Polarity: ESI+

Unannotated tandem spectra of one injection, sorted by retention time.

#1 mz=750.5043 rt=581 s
#m/z | INTENSITY
81.071 | 130
83.061 | 119
145.084 | 102
283.259 | 116
404.249 | 106
527.328 | 130
692.487 | 113
746.763 | 177
747.009 | 109
747.042 | 171
747.519 | 201
748.061 | 143
748.987 | 116
750.498 | 1000

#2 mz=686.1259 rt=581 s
#m/z | INTENSITY
115.076 | 360
186.131 | 231
190.911 | 183
307.265 | 192
309.279 | 211
389.243 | 202
399.223 | 245
427.364 | 163
634.012 | 183
667.443 | 336
667.805 | 187
683.487 | 336
684.456 | 1000
686.135 | 452

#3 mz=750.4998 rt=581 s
#m/z | INTENSITY
87.059 | 94
307.271 | 151
309.288 | 140
389.769 | 86
493.362 | 91
593.293 | 78
685.554 | 78
746.495 | 190
746.548 | 86
747.095 | 122
747.549 | 405
748.029 | 187
748.477 | 153
750.495 | 1000

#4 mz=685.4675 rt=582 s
#m/z | INTENSITY
81.034 | 472
134.962 | 389
387.233 | 444
403.245 | 444
467.335 | 472
498.963 | 403
589.929 | 472
633.820 | 500
653.444 | 417
675.418 | 403
682.468 | 736
683.024 | 417
683.470 | 1000
683.577 | 430

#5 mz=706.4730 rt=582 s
#m/z | INTENSITY
81.033 | 98
117.091 | 125
219.051 | 98
307.277 | 217
309.166 | 92
358.218 | 128
561.378 | 166
641.644 | 101
676.876 | 95
703.478 | 116
703.537 | 220
703.988 | 140
704.475 | 98
706.468 | 1000

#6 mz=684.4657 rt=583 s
#m/z | INTENSITY
139.072 | 534
227.096 | 517
263.231 | 621
267.186 | 638
309.286 | 793
333.109 | 638
390.696 | 534
402.948 | 569
447.304 | 758
555.375 | 534
644.753 | 517
681.210 | 552
681.458 | 810
682.520 | 1000

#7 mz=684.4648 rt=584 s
#m/z | INTENSITY
99.086 | 130
169.130 | 139
215.140 | 139
244.171 | 151
302.202 | 168
437.277 | 130
515.017 | 172
657.142 | 168
680.115 | 156
681.469 | 143
681.971 | 206
682.587 | 206
682.795 | 168
684.459 | 1000

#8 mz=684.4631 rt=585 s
#m/z | INTENSITY
117.087 | 247
380.245 | 237
428.262 | 222
679.745 | 217
681.001 | 258
681.205 | 541
681.356 | 252
681.470 | 283
681.503 | 268
681.975 | 227
682.451 | 242
682.504 | 222
682.782 | 237
684.459 | 1000

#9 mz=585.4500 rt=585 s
#m/z | INTENSITY
187.890 | 103
231.060 | 110
236.927 | 73
281.303 | 73
287.168 | 86
306.273 | 153
309.297 | 106
317.983 | 83
473.243 | 80
530.399 | 93
582.513 | 136
583.443 | 93
583.875 | 86
585.451 | 1000

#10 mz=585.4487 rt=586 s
#m/z | INTENSITY
99.044 | 82
133.079 | 77
147.115 | 67
175.125 | 79
201.021 | 72
217.103 | 74
234.189 | 74
250.891 | 87
306.275 | 74
326.326 | 65
523.281 | 65
583.299 | 119
583.380 | 243
585.448 | 1000

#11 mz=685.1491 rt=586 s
#m/z | INTENSITY
97.062 | 762
117.089 | 1000
228.816 | 762
247.832 | 786
331.224 | 810
439.291 | 833
464.939 | 810
624.767 | 786
626.424 | 810
650.275 | 904
681.993 | 833
682.129 | 881
683.327 | 857
683.431 | 810

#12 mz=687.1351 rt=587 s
#m/z | INTENSITY
159.142 | 31
248.172 | 33
307.103 | 34
389.246 | 34
499.684 | 33
553.892 | 39
636.737 | 31
684.465 | 201
684.700 | 57
684.950 | 151
685.339 | 39
685.439 | 143
685.494 | 49
687.138 | 1000

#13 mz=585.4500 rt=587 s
#m/z | INTENSITY
80.947 | 59
99.062 | 29
115.964 | 45
153.063 | 30
195.221 | 45
248.173 | 28
251.125 | 37
317.168 | 33
325.160 | 55
374.033 | 30
416.247 | 28
529.402 | 42
583.438 | 28
585.449 | 1000

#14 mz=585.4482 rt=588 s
#m/z | INTENSITY
150.054 | 27
171.137 | 30
197.077 | 25
203.145 | 28
217.106 | 27
274.977 | 25
286.997 | 26
297.313 | 31
367.217 | 26
442.974 | 25
529.390 | 39
583.378 | 32
583.436 | 33
585.450 | 1000

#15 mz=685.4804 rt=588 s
#m/z | INTENSITY
117.094 | 579
247.826 | 614
288.153 | 597
297.123 | 614
316.704 | 597
321.190 | 579
340.232 | 579
347.968 | 561
348.205 | 825
474.981 | 561
611.418 | 842
679.498 | 1000
683.498 | 790
683.553 | 702

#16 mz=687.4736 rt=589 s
#m/z | INTENSITY
175.132 | 35
214.142 | 33
267.180 | 39
325.225 | 34
342.213 | 36
523.344 | 47
612.917 | 44
675.925 | 46
684.453 | 163
684.541 | 48
684.967 | 193
685.440 | 101
685.518 | 44
687.470 | 1000

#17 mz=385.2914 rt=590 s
#m/z | INTENSITY
97.071 | 55
177.129 | 61
209.079 | 51
237.105 | 51
266.139 | 46
302.082 | 48
313.163 | 49
316.231 | 44
338.335 | 65
341.177 | 44
344.040 | 51
383.230 | 79
383.281 | 214
385.292 | 1000

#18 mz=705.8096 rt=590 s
#m/z | INTENSITY
248.163 | 125
280.859 | 165
313.051 | 129
419.236 | 165
436.292 | 153
570.580 | 153
618.405 | 157
686.476 | 145
702.485 | 212
702.545 | 180
702.745 | 149
702.999 | 200
703.523 | 177
705.811 | 1000

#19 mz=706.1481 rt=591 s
#m/z | INTENSITY
108.083 | 175
124.084 | 170
251.184 | 184
259.159 | 194
303.060 | 180
474.325 | 180
680.987 | 170
702.495 | 180
702.697 | 180
703.527 | 481
703.997 | 408
704.163 | 189
704.498 | 670
706.145 | 1000

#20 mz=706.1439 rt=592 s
#m/z | INTENSITY
101.095 | 184
137.107 | 131
333.203 | 148
371.196 | 148
619.523 | 152
647.456 | 143
649.042 | 172
687.130 | 262
702.996 | 295
703.452 | 385
703.597 | 311
704.412 | 148
704.486 | 238
706.147 | 1000

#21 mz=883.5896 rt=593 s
#m/z | INTENSITY
309.286 | 195
415.159 | 105
804.021 | 93
804.534 | 93
805.026 | 149
805.536 | 107
822.559 | 102
874.793 | 95
880.061 | 100
880.128 | 102
880.618 | 128
881.097 | 170
881.612 | 207
883.582 | 1000

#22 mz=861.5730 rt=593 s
#m/z | INTENSITY
207.125 | 115
215.133 | 134
309.283 | 179
508.813 | 109
745.488 | 128
754.500 | 105
793.617 | 115
857.550 | 176
858.094 | 179
858.588 | 169
858.861 | 163
859.590 | 147
859.848 | 125
861.570 | 1000

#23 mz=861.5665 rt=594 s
#m/z | INTENSITY
283.255 | 114
309.278 | 201
385.317 | 131
403.774 | 97
760.716 | 97
780.513 | 148
826.556 | 120
836.906 | 106
858.075 | 248
858.564 | 164
859.094 | 184
859.233 | 136
859.611 | 128
861.573 | 1000

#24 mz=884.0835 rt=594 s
#m/z | INTENSITY
285.121 | 138
309.280 | 283
324.247 | 142
802.514 | 146
804.544 | 450
805.046 | 192
805.560 | 146
826.521 | 125
849.056 | 250
879.874 | 133
880.072 | 183
880.557 | 129
881.612 | 200
884.094 | 1000

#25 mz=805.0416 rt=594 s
#m/z | INTENSITY
117.090 | 142
203.102 | 146
309.273 | 178
349.231 | 169
418.226 | 151
506.341 | 151
526.327 | 146
682.431 | 146
709.367 | 174
774.065 | 146
802.511 | 283
802.568 | 210
803.539 | 425
805.042 | 1000

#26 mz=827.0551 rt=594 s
#m/z | INTENSITY
137.112 | 110
238.079 | 117
309.275 | 141
655.395 | 101
706.144 | 98
822.569 | 206
822.899 | 586
823.238 | 429
823.560 | 509
823.913 | 172
824.048 | 98
825.045 | 181
825.537 | 132
827.055 | 1000

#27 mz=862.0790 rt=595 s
#m/z | INTENSITY
309.283 | 102
491.577 | 102
546.358 | 102
639.505 | 87
667.102 | 96
780.046 | 116
782.526 | 145
818.801 | 90
858.475 | 105
859.105 | 212
859.588 | 241
860.095 | 87
860.281 | 108
862.074 | 1000

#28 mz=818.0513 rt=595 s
#m/z | INTENSITY
99.082 | 117
273.214 | 144
309.278 | 156
310.284 | 119
714.222 | 106
782.525 | 183
814.540 | 122
814.606 | 111
815.194 | 111
815.596 | 158
815.663 | 100
815.858 | 114
816.548 | 211
818.058 | 1000

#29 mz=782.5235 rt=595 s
#m/z | INTENSITY
295.852 | 115
309.277 | 186
383.278 | 136
429.288 | 89
626.386 | 109
712.743 | 106
741.485 | 121
778.756 | 97
779.527 | 269
779.579 | 97
780.037 | 153
780.518 | 198
780.570 | 112
782.526 | 1000

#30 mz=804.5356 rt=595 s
#m/z | INTENSITY
85.067 | 105
299.163 | 144
309.280 | 262
310.284 | 147
363.097 | 102
454.968 | 115
774.529 | 102
775.366 | 109
778.091 | 105
800.582 | 105
801.521 | 109
802.528 | 188
803.023 | 134
804.545 | 1000

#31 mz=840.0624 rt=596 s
#m/z | INTENSITY
108.092 | 86
227.206 | 105
309.277 | 145
557.871 | 86
759.025 | 163
817.576 | 99
822.223 | 88
836.557 | 143
836.904 | 125
837.233 | 156
837.581 | 156
838.058 | 92
838.245 | 92
840.064 | 1000

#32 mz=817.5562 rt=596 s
#m/z | INTENSITY
237.118 | 93
309.279 | 173
344.901 | 101
409.273 | 114
738.509 | 104
782.524 | 114
788.558 | 106
796.832 | 88
813.892 | 125
814.565 | 160
814.613 | 138
814.840 | 125
815.577 | 292
817.549 | 1000

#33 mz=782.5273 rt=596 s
#m/z | INTENSITY
169.197 | 146
309.284 | 327
339.011 | 146
437.276 | 142
525.845 | 168
613.464 | 137
738.749 | 230
749.525 | 164
771.300 | 199
778.563 | 155
779.522 | 137
780.006 | 177
780.543 | 367
782.529 | 1000

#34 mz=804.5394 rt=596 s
#m/z | INTENSITY
109.104 | 86
215.786 | 86
309.280 | 305
325.229 | 81
349.898 | 74
432.110 | 74
680.811 | 93
762.080 | 112
800.546 | 137
801.570 | 133
801.917 | 123
802.560 | 116
803.034 | 151
804.536 | 1000

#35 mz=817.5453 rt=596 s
#m/z | INTENSITY
99.086 | 50
137.057 | 46
299.243 | 48
309.275 | 127
310.289 | 73
813.598 | 79
814.063 | 54
814.575 | 73
815.022 | 52
815.058 | 79
815.197 | 78
815.565 | 146
815.629 | 48
817.548 | 1000

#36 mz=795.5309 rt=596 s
#m/z | INTENSITY
122.109 | 74
284.260 | 91
309.272 | 97
357.280 | 72
424.993 | 72
714.980 | 84
756.168 | 67
791.516 | 154
791.541 | 158
792.042 | 93
793.051 | 97
793.385 | 93
793.565 | 312
795.532 | 1000

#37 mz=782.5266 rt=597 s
#m/z | INTENSITY
135.118 | 96
309.279 | 167
310.289 | 122
413.209 | 102
723.592 | 91
739.991 | 110
751.487 | 136
779.515 | 173
779.587 | 94
779.761 | 91
780.035 | 119
780.536 | 145
780.724 | 91
782.523 | 1000

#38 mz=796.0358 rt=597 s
#m/z | INTENSITY
137.106 | 39
283.263 | 61
338.284 | 49
394.935 | 47
556.931 | 42
658.332 | 43
761.538 | 42
792.028 | 72
792.521 | 111
793.060 | 44
793.285 | 46
794.081 | 44
794.525 | 66
796.034 | 1000

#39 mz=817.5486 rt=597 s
#m/z | INTENSITY
283.270 | 45
309.278 | 61
344.899 | 40
783.042 | 53
807.056 | 44
813.553 | 42
814.560 | 73
814.862 | 51
815.057 | 135
815.115 | 44
815.391 | 50
815.529 | 95
815.570 | 134
817.550 | 1000

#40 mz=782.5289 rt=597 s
#m/z | INTENSITY
193.080 | 53
210.120 | 71
267.162 | 71
277.064 | 57
283.266 | 97
309.285 | 110
349.898 | 52
739.533 | 55
757.337 | 53
759.015 | 53
780.519 | 154
780.958 | 79
781.020 | 172
782.526 | 1000

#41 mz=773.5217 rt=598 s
#m/z | INTENSITY
283.264 | 106
399.254 | 101
453.249 | 79
477.319 | 88
769.525 | 232
770.016 | 131
770.121 | 106
770.483 | 79
770.576 | 119
771.019 | 77
771.184 | 101
771.532 | 81
771.868 | 180
773.517 | 1000

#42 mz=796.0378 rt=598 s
#m/z | INTENSITY
283.268 | 41
309.281 | 174
669.056 | 37
760.510 | 39
761.022 | 44
792.041 | 62
792.541 | 101
793.062 | 75
793.377 | 38
793.514 | 66
793.565 | 45
793.807 | 42
794.076 | 50
796.035 | 1000

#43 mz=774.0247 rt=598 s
#m/z | INTENSITY
110.076 | 62
309.288 | 85
310.276 | 90
759.135 | 70
769.859 | 70
770.022 | 132
770.190 | 87
770.446 | 64
770.518 | 254
771.071 | 90
771.219 | 115
771.542 | 70
772.041 | 96
774.022 | 1000

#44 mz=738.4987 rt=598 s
#m/z | INTENSITY
187.126 | 92
309.266 | 137
315.872 | 137
447.291 | 85
471.767 | 102
526.336 | 85
566.871 | 95
573.269 | 99
616.593 | 99
645.899 | 137
735.486 | 176
736.482 | 349
736.983 | 225
738.503 | 1000

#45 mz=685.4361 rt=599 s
#m/z | INTENSITY
90.976 | 26
195.808 | 27
208.997 | 28
257.163 | 28
285.785 | 29
331.914 | 30
417.941 | 30
681.799 | 34
682.134 | 36
682.466 | 46
682.781 | 29
683.338 | 28
683.457 | 29
685.439 | 1000

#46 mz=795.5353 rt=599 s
#m/z | INTENSITY
283.262 | 32
309.284 | 54
760.508 | 29
761.024 | 28
762.013 | 29
777.056 | 26
789.403 | 27
791.535 | 33
792.032 | 32
792.539 | 60
793.062 | 125
793.571 | 51
794.005 | 49
795.534 | 1000

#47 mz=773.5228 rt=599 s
#m/z | INTENSITY
177.111 | 34
283.262 | 71
309.275 | 179
333.008 | 37
619.211 | 35
643.436 | 36
769.473 | 44
769.522 | 79
770.026 | 128
770.525 | 35
771.037 | 63
771.541 | 56
771.584 | 52
773.518 | 1000

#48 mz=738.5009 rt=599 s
#m/z | INTENSITY
135.118 | 61
173.081 | 106
267.183 | 61
283.268 | 89
292.280 | 68
309.282 | 80
411.929 | 80
438.310 | 55
655.358 | 57
681.791 | 112
696.138 | 74
735.493 | 67
736.517 | 139
738.499 | 1000

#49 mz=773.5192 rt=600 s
#m/z | INTENSITY
283.261 | 50
309.279 | 98
310.290 | 30
652.050 | 28
680.457 | 27
738.508 | 40
770.030 | 35
770.522 | 47
770.863 | 38
771.028 | 93
771.520 | 76
771.599 | 31
771.969 | 48
773.520 | 1000

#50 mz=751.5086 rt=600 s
#m/z | INTENSITY
309.286 | 53
336.764 | 47
685.427 | 52
741.029 | 56
747.497 | 71
747.987 | 57
748.070 | 48
748.179 | 61
748.372 | 50
748.510 | 131
749.506 | 98
749.548 | 97
749.983 | 88
751.513 | 1000

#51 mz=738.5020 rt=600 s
#m/z | INTENSITY
115.074 | 67
185.902 | 52
309.281 | 183
393.192 | 52
408.964 | 48
649.126 | 55
682.462 | 46
695.705 | 61
735.583 | 54
735.691 | 75
735.841 | 67
736.023 | 52
736.533 | 57
738.501 | 1000

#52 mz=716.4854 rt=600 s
#m/z | INTENSITY
185.118 | 125
214.147 | 96
226.103 | 74
247.037 | 68
249.159 | 74
265.144 | 79
309.283 | 74
495.274 | 151
495.820 | 87
714.171 | 81
714.492 | 194
714.847 | 70
714.978 | 100
716.488 | 1000

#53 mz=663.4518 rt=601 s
#m/z | INTENSITY
251.044 | 150
327.075 | 357
383.139 | 465
439.202 | 371
440.216 | 155
495.266 | 942
496.268 | 344
551.327 | 621
552.336 | 255
607.384 | 416
608.392 | 485
609.397 | 152
659.954 | 241
663.457 | 1000

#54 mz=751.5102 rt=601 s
#m/z | INTENSITY
124.089 | 42
234.838 | 41
309.281 | 205
547.048 | 37
622.626 | 41
691.450 | 53
747.998 | 126
748.504 | 97
748.998 | 75
749.323 | 88
749.489 | 79
749.540 | 49
749.834 | 117
751.506 | 1000

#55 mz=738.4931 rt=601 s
#m/z | INTENSITY
171.026 | 48
188.103 | 48
214.152 | 55
283.268 | 48
309.273 | 50
310.292 | 47
425.199 | 51
605.892 | 45
735.005 | 55
736.040 | 54
736.481 | 79
736.533 | 101
736.821 | 55
738.500 | 1000

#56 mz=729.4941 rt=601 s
#m/z | INTENSITY
309.277 | 20
685.437 | 1000
685.719 | 22
686.249 | 36
686.441 | 575
687.444 | 210
688.447 | 76
725.495 | 28
725.827 | 28
725.974 | 22
727.004 | 26
729.497 | 245

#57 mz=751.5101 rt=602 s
#m/z | INTENSITY
87.056 | 49
193.141 | 31
309.280 | 98
481.001 | 29
628.779 | 34
663.448 | 30
686.459 | 36
716.482 | 53
747.523 | 66
748.009 | 31
749.034 | 43
749.501 | 56
749.823 | 45
751.509 | 1000

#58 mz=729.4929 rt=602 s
#m/z | INTENSITY
309.279 | 23
685.435 | 1000
686.439 | 531
687.442 | 141
688.444 | 22
729.499 | 139

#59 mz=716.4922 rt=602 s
#m/z | INTENSITY
87.085 | 84
89.067 | 89
109.102 | 117
283.267 | 127
309.281 | 124
403.242 | 115
409.281 | 91
468.266 | 100
551.324 | 151
607.390 | 86
713.289 | 100
713.975 | 100
714.464 | 100
716.486 | 1000

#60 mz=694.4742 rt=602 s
#m/z | INTENSITY
86.105 | 102
117.092 | 135
118.093 | 129
137.109 | 169
186.118 | 228
203.064 | 95
308.712 | 89
323.075 | 95
389.249 | 138
422.278 | 117
467.814 | 95
545.356 | 169
691.079 | 132
694.471 | 1000

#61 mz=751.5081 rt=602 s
#m/z | INTENSITY
197.084 | 32
309.278 | 158
476.205 | 33
551.325 | 31
663.465 | 39
686.440 | 36
717.495 | 45
747.849 | 73
748.513 | 54
748.828 | 42
749.170 | 51
749.536 | 79
749.836 | 127
751.512 | 1000

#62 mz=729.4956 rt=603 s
#m/z | INTENSITY
685.436 | 1000
686.442 | 521
687.441 | 127
726.160 | 32
729.494 | 167

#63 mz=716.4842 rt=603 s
#m/z | INTENSITY
81.032 | 106
193.016 | 65
193.147 | 64
293.072 | 65
370.734 | 60
408.799 | 62
423.261 | 73
439.205 | 65
447.252 | 64
563.677 | 62
714.001 | 160
714.386 | 64
714.516 | 64
716.489 | 1000

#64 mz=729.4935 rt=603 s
#m/z | INTENSITY
685.437 | 1000
686.440 | 663
687.441 | 191
725.494 | 24
725.825 | 34
725.986 | 26
726.488 | 36
727.457 | 23
727.522 | 23
729.499 | 210

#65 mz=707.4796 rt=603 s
#m/z | INTENSITY
247.823 | 72
302.209 | 78
309.281 | 73
495.268 | 75
551.338 | 98
552.327 | 73
607.395 | 93
661.955 | 65
663.451 | 179
700.326 | 67
703.985 | 125
705.486 | 153
705.825 | 167
707.484 | 1000

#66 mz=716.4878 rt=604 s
#m/z | INTENSITY
101.098 | 55
117.094 | 55
173.122 | 53
301.193 | 66
309.276 | 117
328.146 | 55
341.223 | 77
385.215 | 57
423.288 | 64
495.242 | 55
696.139 | 77
714.477 | 110
714.544 | 51
716.491 | 1000

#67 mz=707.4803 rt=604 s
#m/z | INTENSITY
244.166 | 43
309.282 | 51
328.082 | 42
439.200 | 40
495.279 | 44
663.447 | 126
664.461 | 36
704.406 | 36
704.490 | 65
704.993 | 53
705.162 | 42
705.483 | 81
705.816 | 71
707.480 | 1000

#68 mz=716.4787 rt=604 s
#m/z | INTENSITY
186.124 | 60
253.833 | 49
309.276 | 166
310.277 | 109
357.254 | 55
416.289 | 67
465.292 | 49
495.272 | 54
612.424 | 59
629.376 | 65
712.494 | 67
714.285 | 60
714.971 | 59
716.485 | 1000

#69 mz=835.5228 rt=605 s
#m/z | INTENSITY
145.107 | 33
173.078 | 1000
174.081 | 72
233.175 | 47
612.905 | 47
636.897 | 38
751.502 | 194
752.010 | 168
752.512 | 100
753.013 | 47
773.517 | 37
774.022 | 33
832.501 | 38
833.582 | 58

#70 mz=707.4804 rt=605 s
#m/z | INTENSITY
117.091 | 62
157.103 | 42
309.276 | 45
495.273 | 54
607.392 | 83
608.404 | 45
663.451 | 116
703.485 | 48
704.472 | 56
704.997 | 54
705.176 | 55
705.486 | 87
705.812 | 58
707.480 | 1000

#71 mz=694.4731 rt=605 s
#m/z | INTENSITY
185.116 | 97
186.121 | 137
215.151 | 88
233.167 | 102
309.273 | 117
310.277 | 120
352.911 | 107
389.245 | 102
447.296 | 100
493.335 | 93
496.326 | 125
497.301 | 93
692.970 | 105
694.469 | 1000

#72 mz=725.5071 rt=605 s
#m/z | INTENSITY
309.280 | 31
439.203 | 70
495.267 | 60
551.330 | 34
607.390 | 37
608.384 | 24
663.452 | 137
664.464 | 78
665.431 | 23
685.347 | 27
685.435 | 1000
686.443 | 478
686.514 | 25
687.439 | 75

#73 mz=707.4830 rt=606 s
#m/z | INTENSITY
203.054 | 45
286.860 | 45
309.281 | 67
429.290 | 43
495.263 | 53
551.321 | 54
663.449 | 89
699.476 | 41
703.985 | 61
704.828 | 42
705.001 | 39
705.478 | 61
705.833 | 45
707.482 | 1000

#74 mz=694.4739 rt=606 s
#m/z | INTENSITY
137.106 | 87
175.133 | 67
176.132 | 68
201.041 | 48
227.801 | 52
264.170 | 54
283.267 | 63
309.278 | 94
310.281 | 59
320.234 | 48
621.420 | 59
692.002 | 63
692.467 | 117
694.474 | 1000

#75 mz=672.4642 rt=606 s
#m/z | INTENSITY
231.057 | 96
262.252 | 86
273.093 | 83
314.127 | 83
335.174 | 80
357.241 | 108
359.315 | 80
371.242 | 118
382.715 | 76
428.315 | 76
501.293 | 76
628.013 | 80
662.292 | 92
672.461 | 1000

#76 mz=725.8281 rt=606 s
#m/z | INTENSITY
327.077 | 23
383.131 | 32
551.324 | 58
552.337 | 37
607.388 | 27
663.452 | 62
664.455 | 32
685.434 | 1000
686.439 | 463
687.448 | 83
694.977 | 24
718.515 | 20
723.971 | 30
724.255 | 39

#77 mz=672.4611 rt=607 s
#m/z | INTENSITY
166.123 | 54
224.130 | 63
338.172 | 50
355.293 | 50
387.372 | 50
421.242 | 45
535.329 | 45
538.427 | 63
657.701 | 50
669.354 | 47
669.796 | 80
670.130 | 59
670.678 | 48
672.457 | 1000

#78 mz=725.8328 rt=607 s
#m/z | INTENSITY
309.280 | 46
439.201 | 84
495.264 | 64
551.333 | 54
663.447 | 90
664.457 | 58
685.439 | 1000
686.441 | 375
687.444 | 83
706.480 | 43
723.464 | 52
723.514 | 83
723.993 | 40
725.828 | 157

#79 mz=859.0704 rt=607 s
#m/z | INTENSITY
484.222 | 143
729.493 | 171
773.523 | 1000
774.021 | 696
774.520 | 295
854.590 | 208
855.083 | 348
855.567 | 211
856.114 | 202
856.285 | 149
856.598 | 276
856.928 | 186
857.084 | 143
859.074 | 366

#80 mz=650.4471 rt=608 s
#m/z | INTENSITY
101.075 | 80
156.971 | 87
157.117 | 97
252.990 | 80
309.274 | 87
414.197 | 80
459.039 | 82
525.858 | 75
647.082 | 87
647.455 | 102
647.947 | 259
648.187 | 167
648.440 | 324
650.446 | 1000

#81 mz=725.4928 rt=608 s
#m/z | INTENSITY
663.439 | 48
685.273 | 34
685.438 | 1000
685.520 | 51
686.438 | 305
687.437 | 60
694.476 | 57
694.963 | 34
706.150 | 49
722.500 | 36
723.496 | 79
723.709 | 58
723.901 | 36
725.493 | 345

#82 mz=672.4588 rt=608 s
#m/z | INTENSITY
85.103 | 93
251.017 | 93
309.283 | 179
329.156 | 97
334.983 | 110
391.061 | 114
408.978 | 90
661.151 | 97
669.013 | 90
669.065 | 103
670.455 | 259
670.703 | 121
670.947 | 100
672.461 | 1000

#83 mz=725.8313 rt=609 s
#m/z | INTENSITY
283.256 | 48
309.281 | 45
409.254 | 55
446.287 | 46
685.438 | 1000
686.382 | 49
686.436 | 303
687.446 | 80
700.006 | 63
723.030 | 53
723.179 | 64
723.493 | 55
723.997 | 50
725.832 | 483

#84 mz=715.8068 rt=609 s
#m/z | INTENSITY
193.055 | 494
233.183 | 608
283.263 | 494
309.266 | 481
439.285 | 608
506.124 | 468
603.876 | 532
685.470 | 708
685.967 | 861
686.475 | 443
712.276 | 734
712.519 | 570
713.457 | 1000
713.997 | 608

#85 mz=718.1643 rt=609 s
#m/z | INTENSITY
283.256 | 89
389.236 | 87
409.256 | 78
413.389 | 85
447.302 | 76
563.384 | 106
685.473 | 263
685.963 | 161
686.458 | 83
714.986 | 81
715.484 | 341
715.819 | 286
715.967 | 129
716.486 | 1000

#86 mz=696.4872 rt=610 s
#m/z | INTENSITY
190.903 | 68
203.044 | 75
215.023 | 78
244.167 | 73
286.860 | 87
297.200 | 66
310.277 | 85
692.438 | 68
693.386 | 87
693.472 | 94
693.802 | 71
694.213 | 71
694.475 | 1000
694.975 | 871

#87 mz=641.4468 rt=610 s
#m/z | INTENSITY
108.085 | 61
198.127 | 80
309.277 | 74
322.204 | 80
345.133 | 76
451.295 | 65
570.329 | 61
584.473 | 61
601.621 | 91
637.941 | 78
638.425 | 78
638.485 | 143
639.333 | 72
641.447 | 1000

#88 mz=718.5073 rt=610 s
#m/z | INTENSITY
186.132 | 166
247.157 | 115
309.311 | 98
311.298 | 93
685.976 | 98
686.474 | 130
694.464 | 93
715.473 | 279
715.810 | 350
716.076 | 98
716.233 | 95
716.488 | 1000
716.818 | 105
716.986 | 506

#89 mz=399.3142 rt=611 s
#m/z | INTENSITY
130.101 | 34
133.972 | 29
136.957 | 22
190.901 | 45
207.120 | 28
326.945 | 32
352.020 | 33
352.683 | 24
368.005 | 23
375.183 | 24
377.985 | 25
397.026 | 45
397.297 | 42
399.311 | 1000

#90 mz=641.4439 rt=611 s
#m/z | INTENSITY
206.054 | 109
223.095 | 105
241.141 | 101
249.052 | 97
301.911 | 97
383.052 | 112
590.062 | 109
599.881 | 120
630.448 | 120
637.979 | 368
638.481 | 136
638.978 | 186
639.423 | 198
641.444 | 1000

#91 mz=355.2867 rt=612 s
#m/z | INTENSITY
145.104 | 61
175.118 | 47
182.085 | 66
193.088 | 54
217.095 | 56
240.069 | 63
268.986 | 47
333.883 | 38
353.152 | 59
353.191 | 89
353.256 | 75
355.285 | 1000
